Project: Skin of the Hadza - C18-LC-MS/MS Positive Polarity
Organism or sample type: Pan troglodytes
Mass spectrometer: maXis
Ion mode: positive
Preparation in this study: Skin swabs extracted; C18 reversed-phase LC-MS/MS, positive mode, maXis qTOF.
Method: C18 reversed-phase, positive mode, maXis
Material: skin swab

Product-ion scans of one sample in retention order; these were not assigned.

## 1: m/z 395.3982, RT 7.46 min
> 395.400  100
> 273.066  35
> 337.111  34
> 153.137  32
> 155.122  26
> 113.067  24
> 349.190  23
> 303.227  23
> 379.332  23
> 225.157  22
> 157.132  22
> 306.302  21
> 377.259  21
> 291.281  20
> 393.198  20
> 218.886  19
> 294.040  19
> 349.811  18
> 300.832  17
> 330.959  17
> 332.900  17
> 393.367  17

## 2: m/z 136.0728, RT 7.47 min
> 136.073  100
> 117.961  13
> 119.060  12
> 126.005  5

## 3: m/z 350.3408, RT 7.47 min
> 350.340  100
> 126.074  24
> 321.326  23
> 322.317  22
> 89.055  19
> 304.824  19
> 213.004  17
> 162.054  17
> 291.115  15
> 331.103  15
> 236.235  14
> 291.064  14
> 291.087  14
> 238.855  14
> 306.893  14
> 136.076  13
> 264.739  12
> 348.206  12
> 313.265  12
> 322.381  12
> 109.101  11
> 141.108  11

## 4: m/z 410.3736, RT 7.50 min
> 410.370  100
> 195.128  76
> 95.087  65
> 376.321  60
> 391.337  56
> 155.062  54
> 148.961  49
> 350.339  47
> 152.105  46
> 380.119  45
> 371.303  44
> 320.260  43
> 348.327  43
> 408.397  43
> 230.105  42
> 299.185  42
> 298.292  40
> 114.054  38
> 74.874  37
> 301.086  37
> 363.318  35
> 376.393  35

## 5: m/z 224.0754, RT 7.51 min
> 85.102  100
> 96.084  67
> 159.950  55
> 124.086  52
> 95.087  46
> 109.100  44
> 166.095  40
> 126.154  36
> 221.144  36
> 80.946  35
> 149.024  35
> 164.118  35
> 205.096  34
> 97.991  31
> 178.933  31
> 182.864  27

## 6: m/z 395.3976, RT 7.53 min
> 395.394  100
> 212.088  35
> 393.387  32
> 136.071  31
> 337.208  30
> 257.988  29
> 251.080  27
> 307.307  27
> 361.228  26
> 193.190  24
> 304.262  23
> 350.334  23
> 158.958  22
> 393.170  22
> 277.213  22
> 170.999  21
> 124.119  21
> 292.061  21
> 367.178  21
> 119.090  20
> 281.226  20
> 379.245  20

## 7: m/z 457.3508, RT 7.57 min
> 457.349  100
> 265.196  12
> 259.147  12
> 155.050  10
> 268.108  10
> 300.815  10
> 307.940  10
> 224.073  10
> 245.131  10
> 288.881  10
> 384.336  9
> 290.139  9
> 313.143  9
> 346.255  9
> 319.860  9
> 362.338  8
> 298.932  8
> 114.089  8
> 183.013  8
> 344.245  8
> 338.353  8
> 343.154  7

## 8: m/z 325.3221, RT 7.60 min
> 325.322  100
> 140.105  34
> 302.125  33
> 226.254  28
> 307.310  28
> 241.225  28
> 282.311  27
> 129.097  26
> 267.263  25
> 166.168  25
> 183.080  24
> 272.151  24
> 281.302  24
> 148.010  21
> 303.270  21
> 323.308  21
> 147.119  19
> 291.177  18
> 323.265  17
> 156.990  15
> 285.136  15
> 280.302  11

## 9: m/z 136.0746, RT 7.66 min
> 136.074  100
> 126.015  48
> 117.957  15

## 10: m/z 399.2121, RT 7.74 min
> 399.212  100
> 89.062  29
> 97.099  22
> 397.396  20
> 297.303  19
> 244.069  18
> 314.846  18
> 336.336  18
> 299.281  17
> 309.276  17
> 243.076  16
> 293.105  16
> 334.319  16
> 264.236  16
> 285.133  16
> 299.150  15
> 358.305  15
> 137.081  15
> 118.970  14
> 330.997  14
> 351.366  14
> 365.355  14

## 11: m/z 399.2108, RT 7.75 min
> 399.213  100
> 100.075  20
> 144.086  20
> 108.045  19
> 215.041  18
> 397.391  18
> 329.241  18
> 245.988  16
> 333.925  16
> 262.023  16
> 351.345  16
> 354.401  16
> 377.786  15
> 368.354  13
> 156.139  12
> 244.078  12
> 300.158  12
> 325.266  12
> 380.350  12
> 281.155  11
> 155.055  11
> 340.193  11

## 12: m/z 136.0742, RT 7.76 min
> 136.077  100
> 117.957  43
> 94.348  4

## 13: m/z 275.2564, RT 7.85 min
> 257.246  100
> 258.252  40
> 234.000  34
> 139.111  26
> 204.098  26
> 79.010  24
> 273.134  24
> 125.078  24
> 166.077  22
> 171.143  22
> 162.137  21
> 234.070  21
> 131.056  18
> 234.134  18
> 103.072  17
> 202.089  16
> 173.149  16
> 123.840  15
> 219.173  15
> 259.252  12
> 257.114  12
> 258.794  7

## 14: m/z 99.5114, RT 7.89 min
> 99.512  100
> 91.502  29
> 88.023  28

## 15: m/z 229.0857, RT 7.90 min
> 229.086  100
> 105.033  28
> 151.041  21
> 123.114  13
> 153.043  11
> 106.038  10
> 121.068  9
> 193.163  9
> 159.136  9
> 99.039  9
> 190.069  8
> 212.175  8
> 176.152  8
> 148.081  7
> 180.984  7
> 200.118  6
> 186.971  6
> 184.891  5
> 214.093  5
> 186.892  4
> 103.869  3
> 103.960  3

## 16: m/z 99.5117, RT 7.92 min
> 97.012  100
> 94.947  10

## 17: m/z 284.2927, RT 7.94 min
> 284.292  100
> 102.092  10
> 265.246  8
> 262.891  8
> 168.108  7
> 116.113  7
> 155.045  7
> 215.956  7
> 234.902  7
> 88.073  6
> 224.090  6
> 282.227  6
> 248.237  6
> 149.126  6
> 130.122  5
> 227.139  5
> 261.935  5
> 101.080  5
> 114.090  5
> 242.132  5
> 134.094  4
> 177.153  4

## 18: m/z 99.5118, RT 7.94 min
> 99.510  100
> 97.012  97
> 91.273  9

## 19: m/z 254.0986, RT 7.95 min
> 172.098  100
> 239.148  81
> 254.098  63
> 239.175  39
> 211.128  37
> 151.092  35
> 112.970  32
> 213.117  30
> 130.102  29
> 221.117  28
> 171.947  27
> 137.106  25
> 194.081  25
> 194.868  24
> 181.089  24
> 235.881  24
> 213.068  23
> 233.046  22
> 172.187  21
> 179.085  18
> 236.159  18
> 195.138  16

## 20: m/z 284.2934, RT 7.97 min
> 284.292  100
> 282.214  29
> 237.238  22
> 80.948  22
> 224.146  21
> 175.119  20
> 279.266  18
> 93.070  17
> 230.860  17
> 267.261  17
> 135.120  17
> 151.143  17
> 135.041  16
> 138.134  15
> 224.090  15
> 242.139  14
> 239.122  13
> 185.081  13
> 184.073  11
> 267.121  11
> 82.946  7
> 95.085  6

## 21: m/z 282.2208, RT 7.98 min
> 282.219  100
> 205.196  14
> 90.128  14
> 153.159  14
> 171.093  13
> 85.096  13
> 276.912  13
> 233.153  12
> 89.065  12
> 121.099  11
> 224.125  11
> 107.953  11
> 243.229  10
> 242.037  10
> 254.110  10
> 134.093  6
> 117.984  1

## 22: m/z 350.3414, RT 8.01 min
> 350.342  100
> 321.311  27
> 310.337  22
> 123.122  16
> 175.145  14
> 220.857  14
> 251.175  13
> 260.238  13
> 332.279  13
> 109.103  13
> 129.047  13
> 266.202  13
> 312.315  13
> 147.115  12
> 197.168  12
> 149.131  12
> 119.084  12
> 292.133  12
> 221.200  11
> 273.065  11
> 235.249  11
> 320.349  11

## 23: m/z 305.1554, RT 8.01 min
> 305.153  100
> 249.134  22
> 298.921  16
> 303.153  14
> 303.105  13
> 242.900  11
> 135.078  11
> 244.210  10
> 281.900  10
> 280.907  10
> 259.133  8

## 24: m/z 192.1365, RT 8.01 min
> 192.136  100
> 119.050  71
> 120.053  45
> 164.121  38
> 169.946  14

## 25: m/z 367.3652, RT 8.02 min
> 365.135  100
> 367.371  98
> 231.066  83
> 326.348  82
> 334.312  76
> 158.961  72
> 321.289  71
> 365.361  64
> 109.105  63
> 83.024  61
> 172.098  59
> 136.085  55
> 184.168  55
> 177.087  53
> 233.134  45
> 365.355  45
> 237.153  43
> 254.093  43
> 350.357  43
> 302.019  40
> 225.225  24
> 182.187  19

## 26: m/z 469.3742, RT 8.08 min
> 88.078  100
> 172.098  100
> 326.883  96
> 185.885  95
> 200.861  93
> 381.277  93
> 165.080  89
> 107.961  85
> 427.319  85
> 326.233  84
> 418.203  84
> 467.371  84
> 432.340  80
> 409.246  78
> 296.803  76
> 191.027  75
> 155.057  73
> 189.037  73
> 189.130  73
> 409.322  73
> 425.254  73
> 287.172  71

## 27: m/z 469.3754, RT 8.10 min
> 469.379  100
> 339.164  46
> 419.281  38
> 102.978  38
> 166.090  38
> 321.161  37
> 200.954  35
> 255.291  33
> 165.080  30
> 136.069  29
> 161.129  28
> 287.176  27
> 467.302  27
> 236.143  24
> 239.150  24
> 371.273  23
> 430.304  22
> 444.080  21
> 327.157  20
> 381.323  18
> 426.268  18
> 422.377  17

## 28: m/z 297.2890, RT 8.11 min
> 257.240  100
> 297.289  84
> 225.204  61
> 195.099  59
> 275.255  59
> 177.135  57
> 258.250  57
> 89.964  55
> 233.895  51
> 184.883  49
> 242.848  49
> 99.985  47
> 239.236  47
> 295.271  47
> 162.046  43
> 252.898  39
> 274.344  38
> 253.271  37
> 239.168  29
> 252.876  28
> 171.171  25

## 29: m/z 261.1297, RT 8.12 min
> 261.131  100
> 85.036  12
> 219.992  12
> 185.094  12
> 184.100  11
> 175.085  11
> 80.945  11
> 203.108  11
> 201.169  10
> 172.077  9
> 219.889  7
> 219.179  7
> 140.083  5
> 147.951  5
> 126.165  1

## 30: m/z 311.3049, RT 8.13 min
> 253.253  100
> 311.305  88
> 271.261  75
> 177.054  47
> 227.219  46
> 111.118  42
> 135.044  41
> 179.937  37
> 161.093  36
> 165.159  36
> 187.167  36
> 210.132  36
> 284.862  35
> 253.278  34
> 197.059  33
> 97.084  32
> 255.102  31
> 162.905  30
> 230.133  29
> 272.267  29
> 232.910  27
> 131.104  26
